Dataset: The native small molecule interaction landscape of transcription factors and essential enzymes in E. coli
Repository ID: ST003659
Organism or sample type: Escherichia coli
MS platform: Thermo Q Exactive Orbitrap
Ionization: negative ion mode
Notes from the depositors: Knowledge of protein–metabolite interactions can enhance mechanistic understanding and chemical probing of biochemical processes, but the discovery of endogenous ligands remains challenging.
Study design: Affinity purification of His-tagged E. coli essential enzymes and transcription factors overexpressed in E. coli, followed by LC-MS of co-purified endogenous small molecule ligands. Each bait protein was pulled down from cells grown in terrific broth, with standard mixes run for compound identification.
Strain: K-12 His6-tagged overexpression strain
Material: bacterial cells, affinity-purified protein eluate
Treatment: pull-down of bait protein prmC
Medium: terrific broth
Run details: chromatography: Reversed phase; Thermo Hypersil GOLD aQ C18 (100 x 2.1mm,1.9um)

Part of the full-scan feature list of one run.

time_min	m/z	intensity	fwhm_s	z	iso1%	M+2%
1.63	172.105	2.7e4	316	-	-	-
1.63	158.933	2.1e4	10	-	-	-
1.63	228.123	2.0e4	6	-	-	-
1.65	125.899	7.4e4	10	-	-	-
1.65	792.240	2.2e4	5	-	-	-
1.67	244.874	9.5e4	42	-	-	-
1.73	838.055	1.9e4	5	-	-	-
1.75	178.902	1.3e5	48	-	-	-
1.77	127.014	1.8e4	133	-	-	-
1.77	109.039	1.7e4	36	-	-	-
1.83	779.729	2.7e4	14	-	-	-
1.83	746.745	2.7e4	13	-	-	-
1.83	799.726	2.0e4	14	-	-	-
1.83	885.693	1.7e4	6	-	-	-
1.83	158.933	1.6e4	10	-	-	-
1.86	726.747	3.6e4	13	-	-	-
1.86	113.034	3.3e4	316	-	-	-
1.86	125.899	2.6e4	11	-	-	-
1.86	852.708	1.8e4	10	-	-	-
1.86	206.897	1.8e4	8	-	-	-
1.88	408.854	6.5e4	20	-	-	-
1.88	272.900	5.0e4	28	-	-	-
1.88	640.779	4.4e4	11	-	-	-
1.88	355.872	4.2e4	19	-	-	-
1.88	620.782	3.9e4	17	-	-	-
1.88	946.662	3.8e4	20	-	-	-
1.88	693.761	3.4e4	15	-	-	-
1.88	342.882	2.6e4	9	-	-	-
1.88	500.824	2.3e4	23	-	-	-
1.88	832.711	2.2e4	13	-	-	-
1.88	461.837	2.1e4	17	-	-	-
1.88	787.716	2.1e4	13	-	-	-
1.88	1052.626	1.8e4	13	-	-	-
1.88	234.932	1.7e4	35	-	-	-
1.88	117.044	1.4e4	24	-	-	-
1.90	456.834	1.1e5	26	-	-	-
1.90	284.898	9.9e4	20	-	-	-
1.90	522.805	8.7e4	32	-	-	-
1.90	628.770	7.1e4	36	-	-	-
1.90	840.698	5.9e4	23	-	-	-
